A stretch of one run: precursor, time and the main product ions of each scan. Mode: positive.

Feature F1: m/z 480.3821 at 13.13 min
95.0840  30 | 97.0350  16 | 133.0945  15 | 146.0597  20 | 148.0770  15 | 158.0868  15 | 160.0739  15 | 164.1042  15 | 165.1598  17 | 172.1104  17 | 173.0957  32 | 174.0850  15 | 176.1080  64 | 183.0379  23 | 189.1079  15 | 190.1201  27 | 202.1281  40 | 203.1277  50 | 218.1512  1000 | 219.1538  118 | 220.1594  25 | 239.1906  17 | 239.2350  15 | 304.1013  19 | 339.2845  22 | 366.1064  20 | 424.3171  34 | 425.2819  22 | 425.3205  33 | 427.3376  20 | 433.3398  17 | 465.2272  20 | 478.2495  19 | 478.3133  16 | 478.3743  33 | 480.3769  267

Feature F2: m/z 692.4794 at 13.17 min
99.0791  39 | 157.0931  31 | 184.0725  204 | 202.1212  35 | 215.1272  49 | 231.0641  32 | 232.1885  48 | 233.1319  57 | 243.1580  70 | 258.1836  1000 | 259.1877  155 | 268.1312  39 | 323.2623  32 | 383.1869  95 | 384.1807  35 | 385.2030  49 | 387.2488  47 | 407.3300  35 | 411.2485  32 | 413.3127  38 | 459.2974  43 | 461.2234  36 | 475.3299  702 | 476.3304  250 | 477.3417  42 | 477.4205  37 | 629.4899  37 | 646.5532  43 | 676.4499  32 | 677.4547  42 | 677.5173  37 | 678.4447  32 | 689.4261  32 | 689.5259  170 | 690.4520  45 | 690.5278  88

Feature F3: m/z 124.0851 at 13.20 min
123.0530  54 | 123.0907  133 | 123.9453  27 | 124.0374  165 | 124.0844  1000 | 124.1484  28

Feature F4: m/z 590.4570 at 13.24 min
118.0703  33 | 130.0594  42 | 151.1489  32 | 158.0628  37 | 160.8070  29 | 202.1222  93 | 204.1001  71 | 240.0635  29 | 248.1071  33 | 258.1369  31 | 265.1143  27 | 280.0953  31 | 282.2708  33 | 305.1430  31 | 339.0417  34 | 387.2189  56 | 422.2525  31 | 450.2859  31 | 530.4072  33 | 542.4412  38 | 546.4009  36 | 547.3859  39 | 561.3295  41 | 569.5140  48 | 573.5464  53 | 574.4267  201 | 575.4391  69 | 577.4357  53 | 578.2968  32 | 586.5262  32 | 587.2187  34 | 587.4905  42 | 587.5530  118 | 588.3933  33 | 588.5392  34 | 590.4559  1000

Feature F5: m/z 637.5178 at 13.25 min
95.0845  187 | 105.0670  96 | 108.0884  96 | 144.0931  82 | 145.1003  187 | 147.0752  132 | 158.0943  78 | 159.1174  110 | 173.0918  59 | 185.1289  110 | 195.1516  137 | 227.1764  132 | 228.1881  78 | 233.1051  64 | 246.1557  164 | 247.1700  64 | 255.1610  119 | 255.2097  119 | 257.1995  110 | 261.1619  110 | 266.3082  119 | 271.2110  110 | 285.2341  100 | 319.2386  100 | 355.2588  324 | 356.2646  91 | 357.2646  82 | 358.2688  178 | 378.2627  78 | 395.2910  78 | 398.3737  100 | 453.3446  78 | 479.3867  100 | 588.5515  73 | 635.4857  160 | 637.5180  1000

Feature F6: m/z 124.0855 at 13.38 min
123.0876  120 | 123.9660  55 | 124.0384  166 | 124.0649  29 | 124.0858  1000

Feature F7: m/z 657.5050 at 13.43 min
84.0911  38 | 85.0307  32 | 121.0966  33 | 123.1177  40 | 159.0446  43 | 160.0434  30 | 170.0563  30 | 174.0958  35 | 189.1176  33 | 227.1391  30 | 229.1868  30 | 239.1757  33 | 257.2697  40 | 261.2243  41 | 265.2511  36 | 269.1450  36 | 271.2298  42 | 321.2289  134 | 321.2907  35 | 326.2550  34 | 329.1263  41 | 358.2463  40 | 395.2906  39 | 443.3937  38 | 516.2979  36 | 588.5002  48 | 607.8417  47 | 640.4448  34 | 644.5308  35 | 653.5082  45 | 654.4186  39 | 654.5103  282 | 654.6169  40 | 655.4614  120 | 655.5173  118 | 657.5070  1000

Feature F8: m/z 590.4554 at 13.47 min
190.1194  15 | 264.2758  18 | 280.0922  18 | 293.1326  15 | 294.1105  93 | 295.1166  50 | 296.1346  21 | 308.1273  162 | 309.1307  28 | 313.2690  27 | 322.1445  21 | 336.1561  18 | 340.2823  25 | 350.1725  47 | 364.1841  32 | 365.1918  25 | 378.2031  62 | 392.2187  40 | 393.2247  23 | 406.2422  17 | 420.2563  20 | 434.2680  35 | 449.2906  16 | 462.2962  17 | 491.3424  15 | 570.5320  18 | 574.4280  42 | 575.4329  29 | 576.4425  59 | 587.4708  35 | 587.4966  49 | 587.5460  108 | 588.4448  30 | 588.4934  26 | 588.5472  78 | 590.4568  1000

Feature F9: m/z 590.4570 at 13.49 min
145.0945  27 | 188.1051  60 | 198.0926  25 | 202.1210  61 | 217.1454  31 | 264.2644  104 | 266.2793  31 | 280.0968  38 | 282.2783  26 | 284.2944  38 | 294.1128  116 | 295.1213  76 | 308.1263  155 | 309.1335  58 | 322.1465  54 | 323.1431  27 | 336.1640  26 | 340.2735  35 | 350.1759  48 | 364.1884  62 | 378.2090  37 | 392.2207  59 | 406.2366  46 | 421.2568  35 | 448.2950  38 | 462.3003  26 | 548.4208  29 | 570.5304  42 | 575.4312  66 | 576.4364  111 | 577.4435  43 | 587.4617  76 | 587.5502  256 | 588.4975  121 | 588.5560  96 | 590.4571  1000

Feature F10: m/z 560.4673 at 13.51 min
92.0509  42 | 153.0772  55 | 190.0872  44 | 203.1330  52 | 241.1472  42 | 248.0990  40 | 250.2616  58 | 254.2838  40 | 260.2359  192 | 262.2513  406 | 263.2574  184 | 278.2803  52 | 280.1108  60 | 280.2585  55 | 281.2684  44 | 282.2794  132 | 284.2934  102 | 290.2304  44 | 296.1744  44 | 299.3032  48 | 308.2880  44 | 310.3040  129 | 312.7090  61 | 313.2455  42 | 318.2978  42 | 339.1688  44 | 394.1974  58 | 473.4345  42 | 526.4415  44 | 526.4996  45 | 540.5235  60 | 544.5131  407 | 544.5937  52 | 545.5137  186 | 557.5166  44 | 560.4619  1000

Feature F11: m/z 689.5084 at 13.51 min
128.0333  37 | 137.0661  25 | 155.0113  24 | 164.0652  18 | 175.1174  25 | 184.0726  63 | 197.0793  37 | 211.1532  26 | 237.2215  18 | 259.1434  21 | 260.0593  18 | 280.2655  23 | 293.1181  20 | 317.1992  18 | 334.2368  58 | 357.2635  19 | 375.2711  20 | 383.2657  18 | 390.2238  24 | 405.2242  23 | 421.1017  22 | 421.2661  155 | 422.2607  28 | 435.2435  18 | 481.1966  20 | 598.4568  23 | 602.4785  97 | 603.4814  33 | 625.4996  18 | 651.5205  20 | 685.5281  21 | 686.5363  94 | 687.3970  22 | 687.5070  74 | 687.5510  67 | 689.5096  1000

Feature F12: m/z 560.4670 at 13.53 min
95.0677  56 | 109.1026  50 | 121.1007  103 | 135.1185  56 | 160.0701  50 | 165.0907  52 | 174.1013  64 | 226.0972  58 | 250.2524  89 | 260.2355  120 | 262.2514  520 | 263.2544  76 | 278.1165  58 | 279.2484  79 | 280.2681  93 | 282.2784  388 | 284.2949  81 | 306.1113  58 | 309.3168  81 | 310.3044  182 | 321.1418  70 | 327.3383  103 | 350.7738  64 | 502.3845  81 | 511.3983  70 | 526.4936  54 | 527.5162  68 | 544.5048  965 | 545.5065  180 | 546.5208  97 | 547.5291  56 | 556.1391  54 | 557.4047  52 | 558.4514  54 | 558.5063  56 | 560.4639  1000

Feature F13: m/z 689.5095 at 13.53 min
106.0645  27 | 121.1003  42 | 128.0333  50 | 170.0940  25 | 184.0721  62 | 185.0732  44 | 233.1643  30 | 245.2308  30 | 265.2530  26 | 312.2095  27 | 319.1909  26 | 334.2291  43 | 365.2549  29 | 373.2492  26 | 385.1923  65 | 408.1653  29 | 408.2582  33 | 421.2653  64 | 421.2949  35 | 423.3174  26 | 445.3590  27 | 461.1031  25 | 467.6645  33 | 479.1631  25 | 546.5090  34 | 549.4917  89 | 550.5051  28 | 602.4766  143 | 669.5406  28 | 671.4789  29 | 686.4483  33 | 686.5427  142 | 687.4264  29 | 687.4724  61 | 687.5518  160 | 689.5078  1000

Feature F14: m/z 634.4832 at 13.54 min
114.0932  61 | 117.1102  91 | 121.1034  59 | 147.0811  59 | 159.1124  55 | 175.0998  59 | 202.1225  74 | 212.0737  63 | 216.1095  61 | 232.1344  116 | 258.1840  91 | 271.2270  79 | 294.1094  70 | 322.1758  67 | 323.1495  139 | 336.1607  109 | 434.2651  68 | 448.2823  91 | 462.2852  61 | 477.3261  55 | 515.4110  67 | 532.3726  79 | 546.3917  72 | 560.4160  61 | 616.4843  85 | 617.4826  72 | 618.4402  115 | 618.4937  737 | 619.4893  375 | 620.5022  104 | 631.5534  83 | 632.4299  76 | 632.4841  170 | 632.5312  74 | 632.5632  89 | 634.4836  1000

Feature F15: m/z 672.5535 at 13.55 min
84.0882  88 | 95.0537  82 | 98.0965  102 | 111.0428  79 | 125.0612  207 | 163.1438  85 | 165.0888  901 | 166.0915  238 | 171.1144  136 | 181.1202  499 | 205.1073  79 | 231.1402  125 | 245.1424  79 | 286.1751  85 | 299.2477  127 | 299.2829  94 | 308.2541  119 | 339.2548  102 | 347.2488  99 | 382.2812  96 | 393.2833  116 | 427.3558  159 | 534.5200  130 | 554.3702  82 | 564.4925  113 | 609.4853  1000 | 610.4824  365 | 611.5151  94 | 631.3939  88 | 654.5882  88 | 655.5979  85 | 669.4044  96 | 669.5114  691 | 669.6453  108 | 670.5092  371 | 670.5829  99

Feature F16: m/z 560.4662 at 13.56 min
109.0920  74 | 113.0484  67 | 159.1223  58 | 161.1312  69 | 165.0867  60 | 203.1772  113 | 207.1083  60 | 217.1973  67 | 235.0108  65 | 248.1792  58 | 250.2574  55 | 262.2241  99 | 262.2544  330 | 263.2313  104 | 263.2523  136 | 266.2825  122 | 277.2719  65 | 280.2668  171 | 282.2721  67 | 284.2049  85 | 284.2844  97 | 290.1759  65 | 300.2999  131 | 303.3070  62 | 309.3339  143 | 353.2795  58 | 401.2856  58 | 414.2366  76 | 436.2965  62 | 464.7783  78 | 501.3739  67 | 544.5165  507 | 545.5308  177 | 546.5243  157 | 557.5253  207 | 560.4673  1000

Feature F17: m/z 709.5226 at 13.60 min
101.0679  74 | 121.0988  42 | 127.0354  49 | 137.0574  47 | 137.1330  47 | 151.1155  62 | 174.0885  60 | 184.0648  103 | 202.1219  154 | 210.1507  40 | 215.1342  38 | 217.1470  44 | 250.9473  53 | 251.1402  47 | 251.1623  34 | 284.2588  51 | 300.2560  40 | 329.2530  36 | 339.2571  53 | 361.2795  67 | 389.2252  114 | 390.2177  34 | 399.1703  54 | 400.3795  38 | 406.2620  40 | 433.2883  56 | 472.3087  47 | 495.2662  51 | 571.5114  44 | 591.5406  53 | 604.5032  40 | 706.5742  53 | 707.4514  42 | 707.5093  42 | 707.5575  91 | 709.5230  1000

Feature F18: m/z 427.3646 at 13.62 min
95.0711  31 | 95.0874  51 | 109.1021  146 | 135.0800  31 | 147.0796  54 | 149.0923  72 | 149.1302  45 | 160.1197  33 | 161.0586  33 | 161.2119  39 | 163.1068  110 | 164.0804  82 | 164.1136  36 | 165.0895  1000 | 173.0962  31 | 175.1431  42 | 177.0892  57 | 186.1020  43 | 187.1099  49 | 189.0899  30 | 189.1292  31 | 191.1043  81 | 203.1095  28 | 205.1225  91 | 207.0947  28 | 211.2468  39 | 218.1188  30 | 219.1341  64 | 299.2464  36 | 387.3244  31 | 394.2114  37 | 399.3387  43 | 405.3776  48 | 425.2091  51 | 425.2924  60 | 427.3675  300

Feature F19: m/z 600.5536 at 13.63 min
105.0682  38 | 135.1156  32 | 163.0392  92 | 174.0849  35 | 187.0969  41 | 188.9994  56 | 234.1494  38 | 237.2098  34 | 270.2784  41 | 272.2589  89 | 280.2905  44 | 282.2745  232 | 283.2865  35 | 292.2655  38 | 292.3003  60 | 293.1876  38 | 300.2856  214 | 301.3088  42 | 306.2773  42 | 310.2603  37 | 311.3067  70 | 317.2190  35 | 318.2986  48 | 323.1253  37 | 328.3216  86 | 339.3327  32 | 346.3320  53 | 352.3191  38 | 564.5372  162 | 565.5399  88 | 581.4676  34 | 582.5495  441 | 582.6573  39 | 583.5533  50 | 597.4520  89 | 600.5584  1000

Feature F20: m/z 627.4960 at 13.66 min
171.1167  18 | 172.1069  20 | 173.0363  15 | 178.1250  18 | 187.1144  20 | 217.1492  16 | 298.1899  33 | 319.2568  18 | 320.2242  14 | 325.2935  17 | 340.2847  17 | 341.2988  14 | 342.7232  26 | 345.2311  15 | 347.2556  131 | 371.2201  19 | 392.3466  16 | 401.1212  17 | 406.2125  15 | 426.3941  15 | 437.1952  15 | 518.4844  22 | 539.8494  25 | 576.4431  23 | 590.4548  15 | 606.6050  19 | 607.4996  16 | 623.5544  19 | 624.4323  16 | 624.5225  16 | 624.5483  20 | 625.2911  15 | 625.4814  92 | 625.6440  19 | 625.9673  23 | 627.4944  1000

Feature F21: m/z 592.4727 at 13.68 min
158.0984  11 | 162.0500  11 | 171.0798  11 | 174.0901  15 | 177.1329  14 | 186.0900  24 | 188.1034  22 | 202.0871  19 | 202.1209  39 | 214.1239  10 | 217.1420  18 | 218.0816  14 | 262.2506  14 | 265.0817  11 | 277.1200  12 | 280.2597  25 | 292.1331  13 | 295.1218  19 | 308.1263  18 | 310.3134  15 | 348.2445  10 | 530.3993  12 | 532.4182  22 | 534.3828  12 | 540.2808  12 | 546.4266  13 | 548.4061  64 | 549.4164  26 | 563.4265  23 | 564.4449  17 | 576.4377  214 | 577.4416  84 | 578.4537  15 | 589.4973  13 | 590.4731  204 | 592.4730  1000

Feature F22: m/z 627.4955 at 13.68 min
116.0678  30 | 158.0994  30 | 165.0910  32 | 177.1618  25 | 188.0787  24 | 188.1049  29 | 192.1098  25 | 201.1083  50 | 202.1171  32 | 216.1365  209 | 217.1511  29 | 228.0662  26 | 266.2448  26 | 270.7004  32 | 276.1080  34 | 297.2513  34 | 300.2847  29 | 304.2361  27 | 318.2096  35 | 319.2097  27 | 324.2880  29 | 340.2813  24 | 347.2523  121 | 348.2741  28 | 349.2740  24 | 361.4211  42 | 409.3231  25 | 583.5285  27 | 588.2117  25 | 592.5019  32 | 608.5029  33 | 613.5122  29 | 624.4842  28 | 625.3920  56 | 625.4808  259 | 627.4955  1000

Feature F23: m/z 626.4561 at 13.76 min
83.0856  57 | 109.0990  45 | 122.1044  54 | 130.0643  43 | 132.0800  45 | 153.9912  43 | 171.1112  73 | 172.0757  50 | 174.0878  77 | 179.8970  52 | 187.0957  49 | 191.1030  45 | 193.1961  59 | 201.1127  579 | 202.1159  123 | 214.1014  45 | 216.1364  1000 | 217.1426  469 | 219.1270  45 | 225.0369  49 | 282.1389  45 | 286.1582  82 | 310.1379  167 | 319.2232  96 | 349.2628  61 | 409.3115  184 | 410.3120  47 | 418.2518  233 | 474.3173  63 | 530.3494  50 | 583.7172  47 | 586.4382  209 | 609.4306  45 | 624.4789  52 | 624.5352  47 | 626.4576  400

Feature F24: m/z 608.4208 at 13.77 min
83.0862  19 | 91.0520  15 | 99.1153  15 | 108.0779  19 | 149.1288  16 | 213.1937  16 | 232.1297  17 | 245.2287  16 | 260.2330  17 | 298.8008  16 | 300.1865  16 | 306.2776  24 | 307.2733  21 | 326.2707  28 | 330.7758  18 | 340.2929  20 | 350.2062  16 | 370.2323  18 | 407.4116  24 | 464.8959  15 | 471.3842  37 | 521.3536  24 | 538.3304  21 | 561.4733  26 | 570.5331  17 | 588.5331  19 | 590.4480  19 | 590.5387  43 | 591.5466  22 | 604.5206  16 | 605.3777  24 | 605.4713  35 | 605.5441  25 | 606.3848  24 | 606.4656  22 | 608.4208  1000

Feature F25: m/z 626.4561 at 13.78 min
115.0763  45 | 137.1329  59 | 147.1195  51 | 156.0790  54 | 163.1156  44 | 167.0535  49 | 173.0586  54 | 173.1340  47 | 188.1082  49 | 192.1815  57 | 201.1148  336 | 202.1231  129 | 216.1349  1000 | 217.1405  608 | 230.1523  45 | 282.1679  54 | 292.2906  45 | 310.1385  118 | 339.2788  52 | 347.2455  57 | 359.2781  68 | 360.2443  57 | 362.1866  117 | 373.1964  56 | 409.3066  150 | 410.3261  47 | 418.2534  167 | 474.3158  193 | 530.3744  112 | 560.4962  45 | 586.2703  47 | 586.4395  321 | 587.4467  52 | 621.3544  64 | 623.4606  63 | 624.3979  73

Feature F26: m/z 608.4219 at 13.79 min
132.0963  14 | 133.0871  17 | 176.1477  16 | 204.1057  16 | 205.1229  13 | 242.1737  13 | 248.2384  14 | 252.1833  15 | 252.2332  18 | 264.2670  13 | 281.2316  14 | 294.1190  15 | 303.2663  14 | 307.2792  14 | 326.2701  14 | 365.3492  21 | 403.3424  27 | 474.3990  14 | 490.1452  14 | 497.4466  13 | 511.4157  19 | 534.4656  13 | 560.5212  18 | 565.2650  14 | 569.4820  13 | 571.5106  25 | 577.4586  14 | 588.5441  19 | 590.5272  23 | 600.6094  14 | 604.5193  14 | 605.0276  14 | 605.5050  19 | 606.4797  34 | 606.5396  38 | 608.4174  1000

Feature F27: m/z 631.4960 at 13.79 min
93.0689  61 | 173.7943  48 | 177.1237  43 | 187.8533  43 | 188.1000  40 | 216.0172  40 | 216.1358  91 | 218.1503  55 | 237.9144  53 | 306.1235  84 | 324.2000  74 | 337.2661  55 | 362.1857  209 | 363.1851  78 | 376.2687  40 | 418.2468  239 | 419.2290  47 | 419.2746  80 | 474.3102  417 | 475.3101  155 | 476.3167  85 | 530.3840  280 | 531.3807  107 | 531.6533  44 | 586.4380  1000 | 587.4349  282 | 587.4948  73 | 588.4487  70 | 589.5331  40 | 607.9911  41 | 615.5659  43 | 617.5760  53 | 628.4980  75 | 628.5795  41 | 629.5043  290 | 631.5050  53

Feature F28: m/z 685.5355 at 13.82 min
101.0700  74 | 102.8938  45 | 141.1270  28 | 147.1123  29 | 155.0325  38 | 161.1273  38 | 184.0704  30 | 201.1872  33 | 221.0854  27 | 223.1263  27 | 239.2316  27 | 246.1107  28 | 263.1565  191 | 308.2549  26 | 313.2191  26 | 337.2097  35 | 337.2830  39 | 386.2182  27 | 397.3113  49 | 406.2471  33 | 413.3130  26 | 415.3629  29 | 421.2646  26 | 422.2217  30 | 460.2685  27 | 485.4002  27 | 585.4525  66 | 590.5048  28 | 611.7083  36 | 624.9604  27 | 630.2573  35 | 682.4843  36 | 682.5659  89 | 683.4924  54 | 683.5331  62 | 685.5359  1000

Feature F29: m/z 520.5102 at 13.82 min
79.9563  14 | 96.0831  18 | 121.1007  25 | 151.1219  11 | 252.2328  15 | 252.2674  76 | 253.2724  27 | 262.9310  12 | 264.2671  1000 | 265.2700  120 | 266.2772  20 | 282.2765  98 | 283.2840  12 | 284.2808  11 | 315.2017  15 | 490.4337  12 | 490.5132  12 | 499.1643  15 | 499.4699  20 | 501.4750  23 | 502.4944  37 | 517.3127  11 | 517.3630  17 | 517.4686  60 | 518.4679  15 | 520.5120  527

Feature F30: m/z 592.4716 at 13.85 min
75.0062  26 | 165.1606  19 | 166.0515  19 | 188.1030  58 | 200.0314  19 | 202.1211  141 | 217.1494  18 | 245.9910  20 | 280.2602  24 | 293.1083  19 | 304.2950  17 | 335.2539  22 | 350.1800  23 | 392.2203  20 | 407.3782  26 | 425.3982  19 | 463.2427  25 | 531.4244  19 | 548.4080  52 | 549.4158  30 | 560.5173  20 | 562.4426  24 | 563.4308  19 | 564.4228  36 | 574.5958  17 | 576.3450  17 | 576.3818  18 | 576.4431  633 | 577.4435  154 | 578.4437  44 | 579.4472  19 | 589.4351  26 | 589.4741  24 | 589.5026  24 | 590.4748  465 | 592.4716  1000

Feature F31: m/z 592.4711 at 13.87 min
81.0724  26 | 121.1017  14 | 137.0585  11 | 146.0590  20 | 172.1054  19 | 174.0910  23 | 188.1045  43 | 202.1216  80 | 203.1297  18 | 217.1425  43 | 219.1687  12 | 241.1812  13 | 256.2937  11 | 273.0684  13 | 276.7456  12 | 296.1212  19 | 308.1270  18 | 322.1405  14 | 337.2007  15 | 532.4194  13 | 532.4595  12 | 548.4098  43 | 549.3972  12 | 549.4194  16 | 550.4329  15 | 563.4283  14 | 571.5224  13 | 576.0468  12 | 576.4425  334 | 577.4452  227 | 578.4422  38 | 583.2921  12 | 589.4658  21 | 589.5019  13 | 590.4714  161 | 592.4726  1000

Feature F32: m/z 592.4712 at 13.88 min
134.1091  8 | 173.0826  7 | 174.0909  8 | 187.0964  9 | 188.1049  36 | 202.1220  72 | 216.1334  14 | 217.1448  27 | 263.2362  9 | 267.0782  7 | 278.1194  7 | 294.1129  7 | 294.3207  8 | 296.1555  7 | 308.1254  6 | 323.2306  9 | 340.2828  13 | 522.3904  7 | 532.4097  35 | 534.3882  8 | 548.4077  38 | 549.4091  31 | 550.4147  11 | 550.4658  8 | 562.4294  9 | 563.4417  13 | 564.4373  19 | 565.6822  8 | 576.3697  7 | 576.4384  305 | 577.4427  106 | 578.4455  27 | 589.4675  8 | 589.5341  6 | 590.4703  48 | 592.4722  1000

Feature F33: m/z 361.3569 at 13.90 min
91.0547  15 | 119.0824  123 | 120.0872  18 | 122.9795  19 | 123.0912  68 | 135.0862  21 | 136.0973  33 | 151.9844  24 | 163.1157  18 | 166.1651  28 | 180.0304  22 | 242.2783  30 | 249.0926  18 | 264.2662  12 | 266.1026  13 | 268.1931  19 | 268.3047  26 | 269.2903  29 | 281.0533  19 | 325.7418  37 | 359.2300  13 | 361.3578  1000

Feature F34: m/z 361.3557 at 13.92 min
91.0540  29 | 119.0878  81 | 122.0803  61 | 123.0895  102 | 130.1192  31 | 136.0960  48 | 162.9905  38 | 165.9790  21 | 205.1674  30 | 228.0445  15 | 240.2658  99 | 264.2624  21 | 268.2739  24 | 268.3007  59 | 314.1376  19 | 324.3965  42 | 342.2972  20 | 346.7432  51 | 361.3587  1000

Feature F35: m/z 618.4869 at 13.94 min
141.1482  15 | 144.0777  14 | 148.1118  13 | 160.8549  15 | 172.0759  19 | 174.0866  32 | 186.0926  13 | 188.1043  40 | 190.1151  13 | 202.1211  169 | 203.1225  32 | 207.1362  16 | 217.1436  99 | 218.1509  13 | 262.1017  16 | 280.1469  16 | 282.1168  20 | 308.1267  19 | 310.1715  16 | 324.1575  16 | 343.2302  19 | 362.0443  13 | 485.3426  14 | 531.3830  15 | 558.4302  15 | 574.4355  32 | 590.4537  15 | 602.3955  16 | 602.4586  177 | 603.4554  65 | 604.4829  27 | 615.4919  42 | 615.5472  15 | 616.5195  36 | 616.5740  29 | 618.4875  1000

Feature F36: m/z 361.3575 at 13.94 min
91.0520  39 | 119.0817  310 | 120.9965  27 | 123.0892  111 | 137.0593  56 | 150.1097  61 | 161.0150  73 | 165.1363  172 | 240.2670  126 | 247.1275  34 | 268.2455  70 | 268.2943  165 | 300.2843  56 | 346.3369  31 | 359.3306  31 | 361.3560  1000

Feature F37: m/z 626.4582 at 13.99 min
81.0704  18 | 133.0952  16 | 202.1217  109 | 273.1715  18 | 303.1360  15 | 306.1472  18 | 320.1982  16 | 322.1412  43 | 324.1603  23 | 338.1721  75 | 339.1690  31 | 345.2299  16 | 345.2644  17 | 348.2004  20 | 349.1817  42 | 350.1740  83 | 351.1786  35 | 354.1921  21 | 355.2066  18 | 364.1856  17 | 364.2156  18 | 366.2046  145 | 367.2046  29 | 392.2282  22 | 434.2717  17 | 474.2965  52 | 489.3238  21 | 519.1550  16 | 545.3806  16 | 560.5006  22 | 561.4907  17 | 566.4099  18 | 584.3972  17 | 610.4246  140 | 611.4319  45 | 626.4548  1000

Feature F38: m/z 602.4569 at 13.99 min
165.1152  24 | 201.0956  22 | 237.1035  18 | 238.1214  19 | 293.1395  21 | 294.1463  39 | 307.1191  20 | 321.1358  93 | 322.1465  43 | 323.1570  28 | 331.2263  25 | 348.1567  47 | 376.1907  20 | 385.1687  25 | 406.2275  20 | 431.7595  19 | 432.2618  26 | 446.2711  26 | 469.4000  20 | 475.3000  32 | 476.3018  23 | 499.4685  28 | 503.3405  32 | 516.3425  33 | 517.3512  20 | 544.3731  51 | 572.4118  29 | 573.4082  23 | 582.4900  20 | 587.4365  37 | 587.5105  34 | 598.5165  20 | 599.5220  98 | 599.5939  22 | 600.5036  19 | 602.4586  1000

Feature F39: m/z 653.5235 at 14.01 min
121.0275  51 | 147.0771  46 | 149.1292  24 | 189.1660  53 | 203.1721  27 | 205.1935  27 | 217.1441  24 | 279.1812  22 | 280.2505  22 | 304.0689  25 | 307.2584  27 | 308.2620  27 | 322.1564  42 | 337.2330  23 | 339.2172  33 | 347.2603  29 | 410.7151  41 | 427.3563  20 | 449.3548  20 | 505.3471  23 | 559.5157  24 | 567.4814  33 | 586.5067  57 | 586.6789  32 | 587.4622  28 | 587.5109  46 | 590.5332  36 | 604.4731  20 | 632.5170  27 | 633.5377  23 | 634.5811  25 | 650.3782  42 | 651.3310  29 | 651.4903  103 | 651.5812  46 | 653.5272  1000

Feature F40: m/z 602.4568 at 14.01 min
129.1273  88 | 162.8975  73 | 188.1019  149 | 197.0095  55 | 245.2141  70 | 276.2636  61 | 293.0873  58 | 293.1463  58 | 310.3221  82 | 320.1106  61 | 321.1311  52 | 322.1359  101 | 334.1255  82 | 334.1478  73 | 348.1613  55 | 361.1408  67 | 363.3130  70 | 370.3103  58 | 377.1862  70 | 400.2818  43 | 446.2683  104 | 474.3410  40 | 488.2182  49 | 502.3460  67 | 504.3480  91 | 531.3610  58 | 559.4595  79 | 565.4342  43 | 573.4282  49 | 586.7401  55 | 587.4255  46 | 599.5176  293 | 599.5719  58 | 600.4825  128 | 600.5273  116 | 602.4545  1000

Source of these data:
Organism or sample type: Mus musculus
Acquired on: maXis
Study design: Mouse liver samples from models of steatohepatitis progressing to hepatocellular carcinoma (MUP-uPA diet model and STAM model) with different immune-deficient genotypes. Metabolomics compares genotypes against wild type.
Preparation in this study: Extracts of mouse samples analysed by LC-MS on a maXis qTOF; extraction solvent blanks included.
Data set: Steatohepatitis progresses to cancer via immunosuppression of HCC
